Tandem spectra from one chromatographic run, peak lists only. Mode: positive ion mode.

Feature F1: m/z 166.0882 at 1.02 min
peak_list = {
    84.9604: 100,
    91.0529: 7,
    96.9377: 6,
    103.0531: 42,
    109.0706: 7,
    118.9675: 5,
    120.0811: 32,
    120.9806: 6,
    122.0899: 6,
    125.9877: 6
}

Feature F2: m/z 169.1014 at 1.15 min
peak_list = {
    84.9609: 100,
    86.9415: 7,
    88.9104: 12,
    88.9534: 7,
    103.0609: 11,
    111.0444: 10,
    125.9833: 11,
    141.1335: 13,
    141.9687: 14,
    146.9626: 8
}

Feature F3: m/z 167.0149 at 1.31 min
peak_list = {
    78.0479: 9,
    84.9597: 100,
    87.9570: 8,
    103.0557: 12,
    116.9662: 8,
    120.0761: 11,
    122.0828: 8,
    123.9600: 8,
    137.0943: 9,
    147.0499: 11
}

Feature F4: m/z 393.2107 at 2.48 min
peak_list = {
    112.0787: 12,
    124.9911: 14,
    198.0003: 12,
    229.9286: 17,
    252.9322: 15,
    291.8493: 12,
    346.3725: 12,
    347.1830: 16,
    347.8543: 13,
    393.2149: 100
}

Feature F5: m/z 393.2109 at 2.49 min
peak_list = {
    110.0719: 12,
    114.9631: 12,
    130.1030: 10,
    212.9342: 9,
    225.9112: 10,
    286.9018: 9,
    295.2046: 10,
    322.8871: 11,
    381.9114: 11,
    393.2094: 100
}

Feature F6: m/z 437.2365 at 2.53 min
peak_list = {
    128.9869: 9,
    221.0728: 9,
    234.9397: 8,
    269.9275: 9,
    295.8822: 11,
    308.0586: 9,
    313.9328: 9,
    358.9499: 9,
    408.8800: 9,
    437.2367: 100
}

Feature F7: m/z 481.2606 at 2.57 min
peak_list = {
    121.0316: 11,
    237.1343: 11,
    350.3535: 11,
    360.8619: 12,
    381.8311: 12,
    386.0567: 13,
    416.8587: 13,
    436.1042: 13,
    443.8629: 11,
    481.2648: 100
}

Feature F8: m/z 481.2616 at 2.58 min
peak_list = {
    85.0666: 11,
    94.0723: 12,
    141.1056: 11,
    263.0998: 14,
    268.1472: 13,
    302.9362: 12,
    309.3534: 11,
    370.4537: 12,
    466.8097: 14,
    481.2643: 100
}

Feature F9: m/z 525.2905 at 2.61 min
peak_list = {
    142.0848: 10,
    162.9212: 12,
    327.0000: 13,
    352.8755: 16,
    370.3677: 11,
    390.8169: 10,
    411.0173: 11,
    426.1373: 11,
    486.9719: 34,
    525.2914: 100
}

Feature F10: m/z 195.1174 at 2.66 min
peak_list = {
    91.0564: 25,
    97.0675: 6,
    107.0505: 41,
    108.0544: 5,
    122.0870: 14,
    135.0457: 100,
    136.0478: 6,
    150.0520: 6,
    167.0220: 7,
    178.9467: 11
}

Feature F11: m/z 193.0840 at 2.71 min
peak_list = {
    83.9323: 9,
    88.9977: 12,
    105.9648: 9,
    107.0508: 63,
    118.9655: 10,
    121.1055: 16,
    135.0455: 100,
    149.0412: 12,
    176.0466: 10,
    180.9817: 8
}

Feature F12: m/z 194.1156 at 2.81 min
peak_list = {
    84.9611: 19,
    100.0290: 12,
    104.0577: 6,
    107.0513: 53,
    115.0072: 7,
    134.1000: 6,
    135.0453: 100,
    151.0710: 7,
    169.9472: 6,
    170.9449: 6
}

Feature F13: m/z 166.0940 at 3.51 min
peak_list = {
    83.0627: 8,
    84.9609: 100,
    91.0533: 6,
    93.0682: 9,
    95.0622: 8,
    103.0566: 22,
    119.0048: 6,
    120.0790: 23,
    121.0847: 6,
    139.0048: 7
}

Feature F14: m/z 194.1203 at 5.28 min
peak_list = {
    80.9926: 7,
    106.9450: 7,
    107.0510: 83,
    109.0556: 12,
    110.9765: 8,
    117.9470: 7,
    135.0454: 100,
    158.9827: 7,
    192.1098: 7,
    194.1223: 13
}

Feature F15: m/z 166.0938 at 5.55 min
peak_list = {
    81.0745: 6,
    84.9611: 100,
    102.9713: 13,
    107.0522: 8,
    120.0829: 18,
    121.0284: 6,
    123.0914: 6,
    124.0876: 8,
    132.9281: 6,
    149.0576: 7
}

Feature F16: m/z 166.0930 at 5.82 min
peak_list = {
    83.0622: 8,
    84.9602: 100,
    98.0593: 12,
    98.9741: 7,
    103.0580: 10,
    118.0665: 7,
    120.0818: 31,
    124.0871: 22,
    131.0065: 7,
    143.0241: 7
}

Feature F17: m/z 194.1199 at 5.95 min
peak_list = {
    79.0522: 10,
    94.0321: 13,
    100.9503: 10,
    107.0508: 56,
    108.0529: 20,
    132.9300: 10,
    134.9214: 10,
    135.0442: 100,
    135.8411: 8,
    136.0523: 8
}

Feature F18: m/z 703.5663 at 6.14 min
peak_list = {
    158.9614: 11,
    184.0751: 100,
    226.9500: 36,
    258.8964: 11,
    292.9678: 12,
    304.9232: 11,
    459.9961: 11,
    467.2474: 13,
    480.8755: 11,
    533.0857: 11
}

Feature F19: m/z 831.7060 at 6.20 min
peak_list = {
    120.9393: 9,
    125.0042: 13,
    184.0734: 100,
    200.9516: 18,
    226.9879: 8,
    305.2446: 8,
    424.8897: 9,
    452.2206: 11,
    632.6343: 9,
    825.8423: 8
}

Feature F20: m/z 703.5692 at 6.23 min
peak_list = {
    87.0984: 7,
    125.0000: 10,
    137.0607: 7,
    184.0744: 100,
    185.0764: 17,
    226.9520: 19,
    292.3078: 7,
    296.8951: 8,
    362.8772: 7,
    644.0208: 9
}

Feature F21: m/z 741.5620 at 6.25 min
peak_list = {
    128.9529: 12,
    197.0404: 12,
    200.9563: 48,
    226.9537: 19,
    264.9242: 12,
    336.9251: 19,
    558.4860: 100,
    559.4949: 40,
    682.4836: 45,
    741.5601: 19
}

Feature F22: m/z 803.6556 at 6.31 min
peak_list = {
    86.0980: 18,
    158.9702: 5,
    184.0745: 100,
    185.0765: 18,
    226.9537: 8,
    264.2746: 5,
    586.6050: 5,
    674.1005: 7,
    682.4809: 6,
    709.6235: 6
}

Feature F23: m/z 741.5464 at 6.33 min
peak_list = {
    184.0777: 23,
    200.9553: 27,
    302.1687: 14,
    336.9254: 27,
    508.7959: 11,
    518.0184: 11,
    558.4893: 100,
    682.4774: 84,
    683.4817: 33,
    741.5417: 40
}

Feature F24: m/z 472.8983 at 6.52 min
peak_list = {
    76.0577: 59,
    120.0853: 46,
    124.0337: 53,
    200.9481: 100,
    283.2665: 66,
    315.1948: 60,
    330.2002: 54,
    470.2849: 65,
    471.1454: 46,
    471.2833: 85
}

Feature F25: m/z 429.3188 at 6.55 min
peak_list = {
    90.9776: 25,
    128.9579: 4,
    158.9645: 10,
    226.9481: 6,
    293.0811: 4,
    331.2151: 3,
    389.2011: 3,
    389.2519: 4,
    426.2535: 3,
    429.3182: 100
}

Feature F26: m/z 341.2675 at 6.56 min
peak_list = {
    105.0709: 10,
    123.1168: 8,
    135.1258: 10,
    161.1337: 11,
    184.0700: 13,
    198.2254: 11,
    213.2036: 8,
    265.2074: 7,
    297.1111: 8,
    341.2650: 100
}

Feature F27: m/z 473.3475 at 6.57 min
peak_list = {
    90.9764: 6,
    105.0686: 6,
    120.0769: 8,
    191.0378: 6,
    200.9539: 34,
    233.1257: 8,
    345.1741: 6,
    391.1685: 5,
    471.7411: 5,
    473.3456: 100
}

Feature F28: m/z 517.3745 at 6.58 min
peak_list = {
    83.0107: 6,
    105.1131: 9,
    128.9566: 12,
    139.0753: 9,
    265.2758: 6,
    307.1472: 6,
    343.0151: 7,
    381.3167: 9,
    396.3728: 7,
    517.3713: 100
}

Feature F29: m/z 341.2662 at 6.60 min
peak_list = {
    81.0732: 5,
    110.1064: 13,
    122.1041: 7,
    142.1202: 8,
    167.1412: 10,
    184.0736: 18,
    256.2622: 8,
    256.8173: 6,
    264.2660: 6,
    341.2685: 100
}

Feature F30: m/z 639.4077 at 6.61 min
peak_list = {
    119.0836: 9,
    136.9875: 10,
    184.8879: 9,
    200.9529: 9,
    232.9173: 15,
    420.9121: 8,
    619.5161: 13,
    623.1006: 14,
    636.4053: 11,
    639.4099: 100
}

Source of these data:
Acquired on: maXis
Method: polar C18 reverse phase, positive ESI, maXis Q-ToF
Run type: blank
Dataset: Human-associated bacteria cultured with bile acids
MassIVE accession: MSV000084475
